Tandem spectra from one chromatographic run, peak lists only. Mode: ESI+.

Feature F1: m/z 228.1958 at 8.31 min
strong (>30%): 95.0856 175.1482 109.1012 81.0701 83.0857 193.1588
medium (5-30%): 97.1012 133.1012 119.0856 228.1962 147.1169 93.0700 151.1481 111.0804 137.0961 211.1693 97.0649 107.0856 149.1325 123.1168 135.1169 85.0650 105.0699 121.1014 123.0804 79.0545
weak (<5%): 91.0543 111.1169 99.0806 210.1856 151.1119 115.0753 125.0964 129.0911 88.0758 163.9401

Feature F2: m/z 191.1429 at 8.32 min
strong (>30%): 133.1012 173.1325
medium (5-30%): 191.1430 131.0855 105.0698 145.1014 167.9767 107.0857
weak (<5%): 139.9822 149.1324 147.1165 158.1089 93.0698 91.0542 135.0803 119.0856 97.0648 95.0855 121.1013 111.0807

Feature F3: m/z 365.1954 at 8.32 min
strong (>30%): 365.1929 347.1861
medium (5-30%): 301.1792 145.1010 287.1634 329.1733 159.1167 131.0855 95.0856 109.1010 121.1012 241.1580 133.1009 93.0699 329.2105 81.0702 107.0854 109.0648 203.1073 157.1010 171.1174 119.0853 185.1323 273.1841 95.0491 305.1734 173.1331 123.0805 147.1165 283.1679 161.0963 123.1168 129.0548 269.1536 135.1163 185.0960

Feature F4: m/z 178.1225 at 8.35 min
strong (>30%): 178.1226 119.0491
medium (5-30%): 91.0542

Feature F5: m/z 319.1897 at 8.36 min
strong (>30%): 319.1883
medium (5-30%): 95.0853 301.1790 145.1014 301.2153 273.1845 203.1432 107.0855 161.0963 287.1273 255.1741 159.1170 133.1010 119.0854 245.1538 171.1166 109.1011 121.1012 185.1327 157.1011 283.1681 259.1324 93.0699 81.0700 175.1116 105.0696 173.1328 199.1118 287.1601 259.1692 199.1487 121.0648 135.0806 183.1161 241.1585 227.1429

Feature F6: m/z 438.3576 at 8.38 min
strong (>30%): 420.3469
medium (5-30%): 402.3365 438.3586 384.3267 294.2434
weak (<5%): 194.1546 119.0857 276.2313 159.1173 107.0857 93.0696 403.2141 135.1165 95.0856 292.2636 357.2059 185.1324 133.1013

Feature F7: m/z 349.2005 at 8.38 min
strong (>30%): 349.1989 331.1898
medium (5-30%): 285.1841 313.1788 157.1012 271.1689 119.0854 107.0853 185.1319 95.0853 105.0699 109.1011 81.0700 173.1323 127.0753 123.0804 135.0804 145.1014 331.2264 133.1012 267.1736 161.0961 159.1168 171.1172 229.1233 295.1688 93.0699 131.0857 147.1170 95.0491 211.1473 175.1122 187.1111 121.1014 185.0962 201.1267

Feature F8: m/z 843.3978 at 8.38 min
strong (>30%): 843.3977
medium (5-30%): 463.1422 331.1003 711.3562 185.0424 317.0837
weak (<5%): 403.2484 549.3047 600.9590 635.8000 176.9765 93.1021

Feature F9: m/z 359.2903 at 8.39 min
strong (>30%): 115.0866
medium (5-30%): 341.2810 323.2689 116.0706 240.2318
weak (<5%): 143.0855 157.0981 107.0854 305.2572 93.0698 341.1732 121.1011

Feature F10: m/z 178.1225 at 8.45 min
strong (>30%): 178.1226 119.0492
medium (5-30%): 91.0542

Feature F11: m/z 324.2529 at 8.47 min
strong (>30%): 100.0756 324.2529
medium (5-30%): 306.2418 207.1746 154.1229 124.1121 172.1332 288.2322 98.0962 109.1013 94.0651 95.0855 133.1011
weak (<5%): 189.1633 164.1070 289.1797 107.0855 307.1885 173.1316 279.0919 307.1539 306.2726 84.0809 121.1012 147.1171 159.1174

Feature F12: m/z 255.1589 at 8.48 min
strong (>30%): 195.1379
medium (5-30%): 109.1012 139.0753 149.1325 255.1584 151.1482 167.1431 137.0961
weak (<5%): 95.0856 191.1428 125.0960 135.0805 193.1586 153.0912 111.0803 123.1170 107.0853 175.1486 135.1167 151.1120

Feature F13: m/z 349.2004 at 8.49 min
strong (>30%): 349.1987
medium (5-30%): 331.1901 313.1795 159.1167 95.0854 133.1011 285.1847 127.0748 157.1013 121.1012 107.0856 145.1012 119.0858 109.1014 81.0701 229.1224 331.1534 163.1118 289.1791 331.2255 303.1948 135.1171 267.1746 135.0804 109.0645 197.1322 93.0698 123.0801 191.1071 257.1903 173.1328 185.1321 225.1635 189.0911
weak (<5%): 231.1391 123.1162

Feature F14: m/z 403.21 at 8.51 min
strong (>30%): 403.2087
medium (5-30%): 270.2426 95.0856 339.1962 119.0856 371.1853 133.1010 121.1007 159.1168 107.0863 81.0699
weak (<5%): 109.1012 367.1917 173.1330 293.1514 197.1326 123.1156 123.0802 183.1151 132.0050

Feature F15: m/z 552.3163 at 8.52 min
strong (>30%): 534.3068 552.3185
medium (5-30%): 97.0649 174.0758 516.2977 156.0652 520.2578 140.0681 288.1444 439.9086 81.0702 93.0697
weak (<5%): 79.0264

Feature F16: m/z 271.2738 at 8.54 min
strong (>30%): 240.2322 271.2740
medium (5-30%): 254.2477
weak (<5%): 95.0856 183.1741 109.1014

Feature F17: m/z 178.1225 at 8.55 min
strong (>30%): 178.1226 119.0491
medium (5-30%): 91.0542
weak (<5%): 88.0215

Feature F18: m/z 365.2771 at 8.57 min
strong (>30%): 365.2774 307.2712 126.0525 262.2137
medium (5-30%): 240.2320

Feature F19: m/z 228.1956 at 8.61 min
strong (>30%): 228.1960 95.0855
medium (5-30%): 81.0700 196.1696 161.1326 211.1695 83.0857 119.0855 179.1430 133.1013 163.9409 178.1590 97.0646 109.1011 135.1169 93.0698 91.0542
weak (<5%): 79.0544 105.0698 107.0855 84.9598 128.9504 121.1013 187.0022 97.1012 181.9510 159.0078 175.1485 186.9562 84.0809 137.1325 177.0183 99.0805 149.1333 111.0804 98.0966

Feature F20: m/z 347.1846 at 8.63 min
strong (>30%): 347.1837
medium (5-30%): 159.1172 205.1217 201.1275 229.1221 247.1330 121.1013 329.1742 221.1537 161.1318 287.1630 301.1795 199.1482 269.1526 329.2112 147.1168 171.1166 259.1685 133.1011 107.0855 187.1116 157.1017 185.1332
weak (<5%): 81.0700 119.0857 283.1683 80.9480 245.1540 143.0853 311.1633 131.0855 241.1586 203.1060 175.1118 93.0700 227.1428

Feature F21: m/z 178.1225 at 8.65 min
strong (>30%): 178.1226 119.0491
medium (5-30%): 91.0542
weak (<5%): 88.0216

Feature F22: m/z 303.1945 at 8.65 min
strong (>30%): 95.0492 303.1939 285.1843
medium (5-30%): 229.1208 133.1011 107.0855 285.1480 95.0854 121.1012 109.1014 135.1170 157.1008 257.1906 119.0854 159.1167 197.1326 161.1320 115.0751 171.1168 93.0698 173.1327 90.9768 185.1324 105.0700 145.1006 189.1639 81.0699 239.1804 187.1114 183.1173 147.1169 201.1273 243.1751 211.1472 165.0910 125.0964

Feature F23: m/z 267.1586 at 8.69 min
strong (>30%): 235.1328 175.1118
medium (5-30%): 99.0441 189.1277 193.1223 161.1326 119.0856 133.1009 147.1172 267.1568 137.0957 165.0914 107.0851
weak (<5%): 131.0702 171.1168 161.0961 149.0960 249.1484 109.0649 221.1540 105.0698 81.0699 101.0595 163.1116 121.1011 95.0853 93.0700 135.1171 207.1381 136.0883

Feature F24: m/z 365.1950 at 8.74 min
strong (>30%): 365.1923 95.0856
medium (5-30%): 333.1678 109.1011 347.1836 145.1016 319.1892 329.1734 347.2207 301.1800 159.1172 107.0853 121.1015 161.0956 105.0698 171.1174 133.1008 177.0912 269.1521 131.0851 173.1321 307.2712 119.0851 161.1333 297.1444 199.1118 81.0701 273.1471 187.1476 93.0700 185.1329 273.1827 115.0752 262.2135 91.0542 191.1067

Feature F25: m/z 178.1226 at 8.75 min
strong (>30%): 178.1226 119.0491
medium (5-30%): 91.0542
weak (<5%): 88.0215

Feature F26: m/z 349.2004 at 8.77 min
strong (>30%): 349.1985
medium (5-30%): 331.1891 81.0699 119.0855 171.1166 109.1012 303.1950 331.2262 229.1222 285.1839 313.1790 313.2148 91.0546 271.1685 107.0856 121.1013 159.1169 123.1169 199.1105 95.0858 145.1011 317.1723 161.0959 93.0698 157.1009
weak (<5%): 82.9451 147.1164 187.1117 109.0651 231.1384 131.0858 239.1808 123.0805 95.0493 169.1015 175.1107

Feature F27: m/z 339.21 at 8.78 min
strong (>30%): 339.2151 172.1413 171.1381
medium (5-30%): 307.1871
weak (<5%): 95.0853 119.0852 133.1011 121.1009 107.0857 109.1010 321.2054 173.1327 93.0703 193.1222 111.0800 229.1577 81.0700 191.9540 123.0803 201.1271 135.0807 91.9249 111.0441 261.1491 137.0960

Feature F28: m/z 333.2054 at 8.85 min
strong (>30%): 333.2042 315.1953
medium (5-30%): 159.1170 287.2004 95.0855 109.1012 171.1171 173.1325 297.1835 107.0854 133.1012 145.1009 93.0699 315.1602 157.1010 105.0700 273.1853 81.0701 185.1329 269.1541 119.0856 147.1169 255.1745 315.2301 123.1168 131.0855 217.1228 161.0966 135.1168 183.1166 153.0911 227.1789 269.1886
weak (<5%): 213.1276 91.0542 187.1481

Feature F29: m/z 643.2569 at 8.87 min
strong (>30%): 643.2565 281.0990 367.1375
medium (5-30%): 195.0627 453.1741 539.2078 299.1088 213.0739 385.1470 471.1859
weak (<5%): 557.2143 587.3992 296.1288 95.0773 210.8346 93.9238

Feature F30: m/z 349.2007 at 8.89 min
strong (>30%): 349.1990 331.1895 257.1529
medium (5-30%): 219.1014 285.1847 313.1787 271.1682 203.1064 119.0852 275.1634 303.1941 107.0855 211.1479 247.0963 265.1066 171.1161 261.1479 145.1013 253.1579 81.0700 109.0649 93.0699 183.1166 317.1736 331.2256 173.0962 91.0543 229.1590 109.1012 147.1171 193.0860 95.0855 175.1116 161.0963 185.1319 243.1739

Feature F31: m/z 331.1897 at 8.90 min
strong (>30%): 331.1882
medium (5-30%): 313.1784 257.1534 271.1681 253.1589 285.1845 171.1172 313.2126 95.0854 119.0852 197.1318 93.0700 145.1015 159.1172 187.1123
weak (<5%): 211.1478 295.1693 121.1011 105.0701 109.1013 133.1014 225.1635 147.1165 107.0854 195.1172 81.0700 123.0805 269.1921 229.1231 211.1120 97.0647 235.1475 199.1475 163.1112 157.1015 299.1641

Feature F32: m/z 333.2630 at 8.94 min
strong (>30%): 279.2314 81.0700 95.0855 109.1013
medium (5-30%): 113.0960 135.1168 133.1012 127.1118 121.1012 261.2210 107.0856 123.1168 85.1012 93.0700 187.1328 85.0649 147.1166 149.1324 153.1273 139.1116 119.0855 201.1485 83.0856 203.1266 183.1380 79.0543 169.1220 165.1278 91.0541 137.1324 151.1121 149.0958 173.1325 159.1167 243.2102 97.1013

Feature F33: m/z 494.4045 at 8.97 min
strong (>30%): 494.4049
medium (5-30%): 300.2889 344.3160 256.2635 388.3424 432.3694
weak (<5%): 476.3925 146.1175 238.2533 89.0598 114.0914 212.2377 84.0805 132.1019 88.0758 102.0913 86.0963 176.1279 240.2696 123.1176 334.2342 109.0644 479.3088 333.2104 241.1237

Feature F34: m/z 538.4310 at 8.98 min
strong (>30%): 538.4313 344.3159
medium (5-30%): 256.2632 432.3689 300.2898 520.4224
weak (<5%): 476.3928 114.0914 88.0758 102.0913 86.0966 240.2691 89.0596 212.2359 84.0809 146.1173 487.1591

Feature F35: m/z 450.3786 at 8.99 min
strong (>30%): 450.3787 334.2351 300.2893 256.2635
medium (5-30%): 388.3419
weak (<5%): 432.3695 370.2120 88.0759 132.1021 414.3045 146.1179 91.9281 212.2366 220.1516 102.0909 122.8476 84.0803 76.1021 173.0803

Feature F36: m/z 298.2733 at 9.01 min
strong (>30%): 280.2632 298.2743
medium (5-30%): 198.1494 81.0700 280.2336 95.0854 109.1009 123.1167 121.1010 83.0855 257.1611 224.2038 111.0804 87.0807 76.9026

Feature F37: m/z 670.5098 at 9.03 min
strong (>30%): 670.5095 300.2885
medium (5-30%): 344.3160 256.2631 564.4510 608.4711 652.4933
weak (<5%): 642.3672 240.2687 392.8607 146.1168 140.0687 88.0759

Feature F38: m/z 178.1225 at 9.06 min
strong (>30%): 178.1226 119.0492
medium (5-30%): 91.0542
weak (<5%): 88.0215

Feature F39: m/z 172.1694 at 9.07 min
strong (>30%): 172.1695
medium (5-30%): 88.0757 102.0913
weak (<5%): 116.1069 85.1012 100.0759 148.9766 130.0611 95.0855 130.9665 130.1226 81.0701

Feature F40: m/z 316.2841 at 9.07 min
strong (>30%): 83.0857 95.0856 97.1013 263.2367 81.0701 109.1013 245.2266 299.2573 280.2626 298.2738 161.1325 111.1167 123.1168
medium (5-30%): 147.1164 149.1328 133.1012 135.1168 107.0855 85.1013 281.2469 189.1633 175.1479 111.0804 163.1483 193.1587 119.0853 179.1430 93.0697 121.1012 137.1318 165.1640 97.0648 99.0806 125.1323 165.1268 181.1585

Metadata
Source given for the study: environmental samples
MS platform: Q Exactive
Study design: Non-targeted LC-MS/MS of dissolved organic matter extracted from coral reef seawater collected during a cruise across several reef sites. The design compares reef water samples from different sites, with system blanks as controls.
Setting: coral reef
Material: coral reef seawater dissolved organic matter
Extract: PPL solid phase extraction
Study: Coral Reef DOM - HRAMP
Keywords: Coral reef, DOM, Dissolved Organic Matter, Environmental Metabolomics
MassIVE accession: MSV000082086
